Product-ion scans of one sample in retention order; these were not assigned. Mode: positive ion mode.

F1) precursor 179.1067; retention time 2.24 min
{"peakList": [[179.1065,1000],[133.1012,562],[107.0858,314],[161.0960,264],[93.0703,116],[105.0701,90],[134.9562,86],[121.0649,54],[150.9511,48],[91.0546,45],[119.0857,43],[134.1045,33],[109.1012,32],[151.1116,29],[137.0961,28],[135.1167,28],[137.0598,27],[95.0495,26],[123.1173,25],[59.0498,24],[157.0112,24],[81.0703,24],[123.0442,23],[119.0494,22],[152.9667,22],[174.9850,21],[61.0113,21],[162.1000,17]]}

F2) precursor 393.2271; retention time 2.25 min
{"peakList": [[197.1172,1000],[179.1066,378],[135.1169,206],[149.0232,78],[198.1207,63],[161.0961,58],[107.0857,48],[133.1013,43],[150.0268,43],[64.8919,39]]}

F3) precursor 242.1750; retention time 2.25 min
{"peakList": [[215.0702,1000],[149.0234,979],[197.0600,37],[84.9602,31],[85.0289,30],[121.0288,29]]}

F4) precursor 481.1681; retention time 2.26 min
{"peakList": [[481.1678,1000],[335.1099,257],[331.0995,163],[63.9506,134],[294.0579,70],[289.0889,61],[185.0421,47],[440.1278,46],[243.0841,38],[113.0212,37],[169.0475,20],[63.9542,19],[137.0591,13],[315.1047,13],[336.1155,12],[141.0523,11],[329.0105,11],[259.0799,11],[188.9743,11],[95.0110,9],[252.9959,9],[273.0903,9],[146.0880,8]]}

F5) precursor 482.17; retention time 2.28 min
{"peakList": [[482.1719,1000],[335.1102,494],[331.0993,389],[294.0582,186],[185.0424,156],[289.0894,154],[440.1268,124],[169.0467,105],[336.1130,95],[295.0603,94],[332.1031,79],[229.0674,48],[243.0839,46],[191.0347,42],[315.1045,41],[187.0579,37],[288.0806,29],[141.0532,25],[441.1258,24],[328.6530,24],[106.9503,23],[83.0495,22],[79.8822,22],[383.7806,21],[88.9946,20]]}

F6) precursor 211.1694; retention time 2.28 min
{"peakList": [[109.1016,1000],[135.1170,619],[95.0860,327],[107.0859,186],[119.0859,179],[137.0962,170],[133.1014,169],[81.0705,166],[69.0706,143],[175.1483,140],[151.1482,130],[109.0652,124],[123.0807,123],[193.1590,121],[83.0497,118],[123.1171,111],[151.1119,106],[121.1016,99],[83.0861,90],[55.0550,81],[69.0342,79],[67.0550,77],[93.0704,75],[110.1049,57],[149.1326,51],[105.0704,47],[136.1204,45],[85.0654,44]]}

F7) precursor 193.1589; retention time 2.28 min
{"peakList": [[193.1589,1000],[109.1016,833],[135.1170,821],[175.1483,507],[95.0860,471],[119.0858,404],[123.0807,374],[133.1013,347],[137.0962,338],[83.0497,334],[107.0860,317],[121.1015,292],[149.1326,222],[81.0705,215],[109.0652,185],[69.0705,172],[55.0550,156],[83.0861,153],[69.0342,151],[151.1481,149],[151.1118,146],[93.0704,112],[123.1170,112],[105.0702,107],[111.0809,91],[67.0548,77],[138.1045,71],[85.0654,63]]}

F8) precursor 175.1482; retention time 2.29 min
{"peakList": [[175.1482,1000],[133.1013,629],[119.0858,553],[105.0702,128],[147.1169,86],[81.0704,86],[69.0705,83],[95.0860,54],[107.0859,45],[91.0547,35],[55.0550,33],[120.0889,30],[134.1046,30],[160.1247,22],[83.0860,21],[93.0703,20],[147.0437,14],[121.1012,13]]}

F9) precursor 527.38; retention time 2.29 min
{"peakList": [[114.0915,1000],[228.1591,364],[341.2424,135],[245.1851,88],[209.1648,74],[227.1756,72],[395.2027,66],[358.2697,49],[322.2489,47],[96.0812,47],[340.2598,47],[132.1019,44],[437.2144,39],[335.0953,36],[169.1336,31],[113.1077,29],[454.3284,26]]}

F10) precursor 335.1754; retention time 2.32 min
{"peakList": [[335.1751,1000],[258.1276,182],[275.1540,54],[243.1041,40],[204.0809,33],[206.0965,32],[259.1311,16],[108.0811,16],[218.0959,13],[168.0807,12],[180.0807,10],[246.1308,10],[232.1122,9],[261.0587,8],[260.0557,8],[182.0966,7],[230.0961,6],[242.0968,6],[229.0887,6],[244.1079,5],[271.0421,5],[260.1310,5],[293.1638,5]]}

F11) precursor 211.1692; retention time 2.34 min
{"peakList": [[109.1014,1000],[135.1168,708],[137.0961,544],[95.0859,521],[81.0703,400],[119.0857,329],[175.1481,315],[133.1011,292],[123.0805,288],[107.0857,223],[121.1013,210],[69.0704,194],[111.0806,189],[193.1588,183],[123.1169,171],[64.0947,157],[93.0702,151],[149.1324,144],[151.1483,139],[83.0496,138],[109.0649,137],[83.0859,122],[125.0961,113],[55.0549,108],[71.0496,104],[67.0549,101],[151.1115,96],[85.0653,91]]}

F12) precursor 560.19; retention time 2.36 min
{"peakList": [[339.1239,1000],[234.9893,944],[329.1575,885],[285.1132,846],[429.1574,413],[266.0966,323],[284.1057,322],[327.1223,306],[326.1193,299],[158.9735,297],[353.1367,295],[186.9697,288],[267.1033,284],[397.2564,281],[114.0918,257],[529.2983,255],[205.0481,242],[500.0571,227],[184.8483,220],[139.1128,207],[63.9608,182],[82.9382,179]]}

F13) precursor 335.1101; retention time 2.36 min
{"peakList": [[335.1101,1000],[294.0573,526],[185.0417,148],[258.1263,62],[98.9753,52],[219.0171,37],[171.0412,37],[225.0076,33],[333.1427,30],[111.0815,29],[287.9992,29],[211.2457,28],[324.7778,26],[64.9152,25],[54.0471,25],[74.0009,24]]}

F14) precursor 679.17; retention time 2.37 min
{"peakList": [[326.0081,1000],[234.9897,449],[300.0075,299],[366.0396,261],[264.0078,258],[288.0076,178],[301.0128,138],[367.0441,121],[327.0109,108],[216.9795,107],[240.0075,100],[221.9972,91],[265.0125,88],[259.9766,82],[158.9738,64],[289.0133,63],[238.9995,62],[235.9747,61],[290.0224,58],[198.9688,54],[220.9887,52],[223.9763,47],[276.0071,45],[97.0289,44],[277.0134,36],[306.0189,33],[330.0183,29],[249.9919,27]]}

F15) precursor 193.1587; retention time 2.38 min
{"peakList": [[193.1587,1000],[135.1169,806],[109.1014,802],[95.0859,465],[175.1481,461],[119.0857,433],[123.0806,381],[137.0961,378],[133.1012,346],[83.0496,331],[121.1013,328],[107.0858,318],[81.0704,235],[109.0651,206],[149.1325,187],[55.0550,171],[83.0860,165],[151.1480,164],[69.0705,158],[151.1116,148],[69.0341,144],[93.0703,125],[123.1170,112],[111.0807,111],[105.0701,106],[67.0549,86],[138.1044,85],[85.0653,69]]}

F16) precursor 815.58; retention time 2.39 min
{"peakList": [[815.5807,1000],[230.0733,8],[693.9378,7],[83.8973,6],[110.0669,5]]}

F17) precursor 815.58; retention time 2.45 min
{"peakList": [[815.5805,1000],[64.0801,53],[64.0763,45],[532.4783,8],[593.0673,7],[481.9606,7],[177.8519,7],[175.8928,6],[66.9409,6],[252.8622,6]]}

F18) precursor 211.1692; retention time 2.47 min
{"peakList": [[109.1014,1000],[137.0960,945],[135.1168,660],[175.1479,494],[95.0859,471],[119.0857,388],[123.0805,378],[133.1011,352],[121.1012,294],[111.0805,246],[193.1587,246],[107.0858,226],[123.1169,218],[81.0703,203],[95.0496,168],[69.0704,163],[83.0860,156],[149.1323,152],[93.0701,130],[109.0649,129],[165.1277,128],[55.0549,106],[151.1483,98],[99.0805,93],[83.0496,92],[67.0549,82],[85.0653,81],[187.9163,79]]}

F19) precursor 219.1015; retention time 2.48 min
{"peakList": [[189.0909,1000],[219.1010,422],[174.0674,386],[201.0909,345],[159.0802,337],[159.0065,301],[131.0856,282],[134.9562,267],[192.9617,208],[157.0108,196],[129.0704,192],[157.0647,174],[141.0696,169],[186.0674,133],[175.0740,129],[150.9511,115],[159.1167,101],[152.9665,97],[169.0642,94],[61.0113,93],[105.0700,92],[95.0857,86],[158.0725,86],[109.1015,80],[201.1641,74],[81.0704,50],[190.0944,50],[161.1324,49]]}

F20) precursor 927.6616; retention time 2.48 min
{"peakList": [[927.6611,1000]]}

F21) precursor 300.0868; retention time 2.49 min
{"peakList": [[300.0865,1000],[228.0654,407],[285.0629,184],[257.0679,109],[229.0721,91],[239.0575,90],[242.0445,71],[256.0604,68],[240.0653,56],[244.0606,47],[254.0448,28],[153.0183,26],[270.0397,26],[272.0915,25],[286.0664,19],[267.0529,15],[212.0703,15],[214.0499,14],[211.0625,13],[201.0781,12],[186.0550,12],[270.0757,11],[241.0721,10],[258.0713,9],[271.0467,9],[254.0821,8]]}

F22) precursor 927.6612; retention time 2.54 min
{"peakList": [[927.6604,1000]]}

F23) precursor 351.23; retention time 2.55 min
{"peakList": [[351.2251,1000],[260.0621,165],[288.0569,124],[234.0461,73],[252.0570,71],[267.0805,65],[246.0462,49],[303.0801,33],[210.0468,31],[275.0856,29],[272.0610,23],[248.0623,22],[262.0417,21],[278.0729,20],[114.0918,18],[238.0408,17],[249.0706,17],[293.0964,16],[225.0701,15],[264.0575,15],[261.0669,14],[258.0467,14],[276.0583,12],[289.0608,6],[85.0288,6],[157.0072,6],[291.0796,6],[220.1313,5]]}

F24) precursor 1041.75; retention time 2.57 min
{"peakList": [[1041.7473,1000],[1040.7450,837]]}

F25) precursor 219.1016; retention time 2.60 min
{"peakList": [[189.0909,1000],[174.0674,433],[219.1014,418],[201.0909,413],[131.0855,287],[159.0804,277],[141.0699,175],[157.0647,171],[169.0646,132],[129.0699,131],[186.0673,118],[175.0748,106],[190.0945,84],[159.0070,81],[158.0726,70],[191.1067,64],[170.0721,62],[192.9615,60],[134.9562,57],[150.9515,53],[201.0546,51],[145.1010,49],[157.0107,48],[202.0948,46],[159.1166,40],[161.0961,38],[173.0596,35],[109.1013,33]]}

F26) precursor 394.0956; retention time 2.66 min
{"peakList": [[61.0113,1000],[274.0703,469],[114.0915,281],[316.0829,277],[257.0685,110],[63.9260,108],[284.0561,94],[273.0628,82],[272.0916,80],[260.0549,77],[242.0446,66],[228.0653,61],[344.0586,58],[270.0762,48],[302.0653,48],[334.0932,48],[256.0607,45],[275.0743,34],[174.0548,30],[230.0450,26],[272.0551,25],[220.0604,24]]}

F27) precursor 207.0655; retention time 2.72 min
{"peakList": [[119.0495,1000],[147.0443,874],[175.0391,785],[184.9694,416],[91.0548,391],[207.0652,347],[192.0417,220],[174.9852,123],[157.0395,121],[149.0965,105],[179.0701,103],[147.1171,81],[161.1327,66],[189.1278,65],[119.0858,65],[133.1012,60],[95.0858,60],[105.0704,58],[115.9647,58],[163.1122,57],[69.0342,57],[176.0428,35],[176.0835,33],[123.0806,30],[120.0525,26],[109.1013,25],[81.0705,25],[121.1019,24]]}

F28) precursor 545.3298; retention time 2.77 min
{"peakList": [[545.3284,1000],[114.0915,36],[259.7331,20],[271.0460,19],[94.9639,17],[382.8458,17],[107.9849,15]]}

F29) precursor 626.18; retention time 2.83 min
{"peakList": [[331.0805,1000],[332.0840,282],[177.0544,105],[87.0445,68],[69.0341,61],[85.0287,56],[97.0288,54],[115.0388,40],[316.0571,35],[147.0438,33],[145.0280,27],[333.0858,20]]}

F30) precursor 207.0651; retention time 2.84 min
{"peakList": [[119.0492,1000],[147.0439,795],[175.0387,771],[184.9691,440],[91.0546,380],[207.0648,278],[179.0701,123],[192.0417,120],[174.9848,112],[149.0964,110],[123.0805,93],[147.1167,92],[189.1275,91],[157.0395,81],[120.0524,80],[176.0424,70],[95.0857,67],[148.0471,64],[115.9641,63],[161.1323,62],[119.0855,57],[69.0340,55],[81.0703,35],[151.0751,34],[121.1012,33],[107.0857,32],[105.0696,31],[164.0463,28]]}

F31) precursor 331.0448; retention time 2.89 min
{"peakList": [[299.0180,1000],[331.0442,542],[316.0207,488],[271.0229,150],[300.0221,102],[315.0131,59],[317.0240,46],[253.0135,27],[272.0549,25]]}

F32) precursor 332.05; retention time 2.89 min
{"peakList": [[299.0181,1000],[316.0207,538],[300.0217,349],[317.0243,194],[332.0472,184],[271.0233,177],[272.0264,47],[301.0266,33],[253.0127,32],[300.9937,28],[273.0580,24],[283.9947,24]]}

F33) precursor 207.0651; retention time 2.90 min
{"peakList": [[119.0493,1000],[147.0439,942],[175.0387,832],[184.9691,463],[91.0546,363],[207.0648,236],[192.0414,171],[179.0704,140],[157.0394,125],[174.9843,99],[81.0339,92],[115.9642,91],[161.1321,70],[119.0855,54],[147.1162,54],[164.0461,54],[149.0957,53],[107.0856,52],[95.0856,50],[123.0803,28],[189.1266,28],[148.0474,27],[176.0838,25],[151.0750,23],[120.0531,23],[77.0389,22],[135.0440,22],[93.0703,20]]}

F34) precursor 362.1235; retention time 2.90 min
{"peakList": [[330.0967,1000],[272.0548,642],[315.0731,192],[287.0785,161],[331.1002,91],[244.0603,73],[64.0940,46],[273.0587,40],[256.0598,35],[274.1060,26],[316.0766,24],[302.0994,24],[257.0677,21],[300.0503,20]]}

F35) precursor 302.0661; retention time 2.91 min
{"peakList": [[214.0497,1000],[171.0313,979],[270.0396,902],[245.0315,859],[62.0191,402],[242.0444,316],[302.0652,263],[103.0419,246],[105.0698,202],[145.1012,159],[189.0419,153],[255.2117,151],[95.0858,150],[221.0316,149],[107.0860,145],[81.0703,143],[260.0553,134],[119.0858,122],[147.1169,121],[93.0703,119],[133.1014,113],[109.1016,112],[131.0856,109],[201.1640,99],[159.1168,96],[271.0422,94],[161.1324,87],[121.1015,52]]}

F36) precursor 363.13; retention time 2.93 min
{"peakList": [[330.0967,1000],[272.0548,813],[331.1000,523],[315.0732,251],[273.0578,236],[287.0786,146],[244.0603,121],[316.0768,102],[256.0603,34],[302.1017,33],[300.0473,25],[288.0808,24],[274.1060,22]]}

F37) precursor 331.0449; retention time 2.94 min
{"peakList": [[299.0183,1000],[331.0443,527],[315.0856,447],[316.0207,384],[272.0546,199],[256.0601,177],[244.0606,165],[271.0230,87],[300.0859,76],[316.0902,70],[228.0646,69],[285.8517,60],[269.0803,59],[315.0133,56],[302.1025,55],[308.8978,52],[300.0233,51],[273.0588,49],[287.0786,38],[173.0835,36],[193.0484,35],[103.0397,31]]}

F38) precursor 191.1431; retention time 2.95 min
{"peakList": [[191.1428,1000],[109.1013,692],[107.0857,646],[173.1323,516],[121.1012,515],[131.0855,434],[133.1011,358],[135.0803,341],[71.0497,290],[147.1166,281],[105.0701,228],[123.0804,190],[149.1322,184],[85.0652,149],[145.1011,133],[121.0649,131],[67.0548,129],[95.0859,121],[149.0961,121],[97.0650,117],[95.0494,111],[93.0702,104],[119.0856,101],[109.0651,101],[81.0703,100],[158.1088,79],[69.0704,78],[163.1473,61]]}

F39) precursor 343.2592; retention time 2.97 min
{"peakList": [[114.0915,1000],[228.1591,207],[98.0967,110],[132.1018,75],[245.1855,65],[227.1749,53],[113.1075,39]]}

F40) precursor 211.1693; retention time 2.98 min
{"peakList": [[109.1014,1000],[135.1168,646],[95.0859,327],[107.0858,189],[137.0961,189],[133.1012,182],[119.0857,177],[81.0704,165],[109.0650,159],[69.0705,151],[151.1480,148],[123.0805,133],[175.1481,129],[193.1588,126],[83.0496,119],[121.1013,111],[123.1169,110],[83.0860,108],[151.1117,100],[67.0548,88],[55.0549,87],[69.0341,76],[93.0703,65],[149.1324,59],[110.1047,53],[99.0807,44],[105.0701,44],[85.0652,40]]}

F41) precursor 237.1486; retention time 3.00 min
{"peakList": [[237.1484,1000],[159.1168,654],[181.0859,443],[163.0754,265],[219.1378,252],[177.1273,202],[213.9229,201],[137.0599,145],[183.9125,142],[121.0651,142],[135.0803,108],[99.0444,105],[55.9351,100],[139.0752,97],[191.1426,96],[201.9229,87],[56.9655,86],[173.1326,80],[109.0651,72],[93.0701,72],[131.0859,71],[81.0704,70],[83.0497,69],[151.0755,68],[119.0856,66],[107.0860,63],[149.1326,59],[121.1014,58]]}

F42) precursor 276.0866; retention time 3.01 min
{"peakList": [[276.0865,1000],[261.0630,440],[243.0526,321],[232.0602,176],[260.0554,55],[262.0663,35],[244.0572,30],[246.0399,20],[214.0499,18],[233.0661,18],[105.0703,14],[147.1171,14],[119.0854,13]]}

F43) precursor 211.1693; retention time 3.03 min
{"peakList": [[109.1013,1000],[135.1167,642],[95.0859,340],[81.0704,226],[137.0961,219],[69.0704,197],[107.0857,195],[83.0859,184],[133.1012,177],[119.0857,176],[151.1480,144],[83.0496,138],[193.1586,138],[121.1012,137],[123.0804,132],[175.1478,132],[93.0702,129],[67.0549,125],[123.1166,123],[109.0649,116],[151.1115,110],[149.1319,107],[99.0442,100],[55.0550,89],[71.0496,86],[166.1586,70],[69.0340,68],[110.1046,68]]}

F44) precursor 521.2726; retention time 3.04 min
{"peakList": [[521.2708,1000],[359.2189,626],[185.0418,521],[203.0525,109],[360.2217,67],[89.0600,36],[114.0915,22],[63.9388,22],[500.3429,20],[166.7983,20],[405.8019,18],[146.0946,17],[486.8261,17],[137.0594,17],[234.8051,16],[79.0218,16],[191.9919,15]]}

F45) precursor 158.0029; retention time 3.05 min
{"peakList": [[125.0025,1000],[106.9922,891],[97.0079,324],[128.9507,314],[55.9351,232],[78.9975,181],[135.9452,139],[146.9612,91],[115.9642,86],[90.9480,57],[153.9556,53],[117.9596,51],[107.9506,48],[88.9688,41],[72.9376,38],[74.9380,34],[114.9716,34],[125.9608,29],[117.9348,22],[73.9454,21],[116.0053,21]]}

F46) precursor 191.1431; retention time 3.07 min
{"peakList": [[191.1428,1000],[173.1324,419],[149.0959,134],[95.0858,120],[135.0804,114],[107.0857,100],[133.1012,94],[121.1013,92],[131.0855,90],[69.0340,84],[109.0650,79],[163.1116,65],[149.1325,60],[135.1166,57],[145.1009,52],[147.1166,51],[163.1481,43],[158.1088,39],[69.0704,38],[83.0496,37],[81.0703,34],[119.0856,34],[123.0805,33],[109.1013,31],[150.1039,31],[93.0702,31],[97.0651,30],[174.1358,29]]}

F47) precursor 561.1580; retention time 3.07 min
{"peakList": [[317.0839,1000],[453.0999,233],[321.0580,211],[159.0049,181],[318.0882,55],[185.0416,48]]}

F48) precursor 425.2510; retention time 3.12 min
{"peakList": [[425.2509,1000],[227.9957,70],[295.6995,68],[255.9957,67],[415.7970,65],[69.0702,57]]}

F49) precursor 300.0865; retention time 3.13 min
{"peakList": [[270.0391,1000],[285.0625,708],[300.0860,507],[271.0425,81],[286.0653,64]]}

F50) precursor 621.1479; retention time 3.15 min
{"peakList": [[307.0445,1000],[322.0678,856],[292.0214,807],[308.0461,90],[323.0711,65],[89.0599,52],[485.1248,40],[293.0255,35],[114.0916,33],[581.5255,28],[153.0187,26],[104.1228,25]]}

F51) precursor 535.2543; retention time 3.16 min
{"peakList": [[163.0391,1000],[114.0916,68],[104.0968,57],[461.0060,52],[119.0852,52],[78.1062,51],[275.0031,51]]}

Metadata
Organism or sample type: Euphorbiaceae
Mass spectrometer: Q-Exactive Plus
Preparation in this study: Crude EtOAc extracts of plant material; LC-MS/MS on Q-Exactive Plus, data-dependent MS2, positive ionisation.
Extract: ethyl acetate
Material: plant crude extract
Setting: New Caledonia
Method: Q-Exactive Plus, ddMS2, positive mode
Dataset: New Caledonian Euphorbiaceae part2
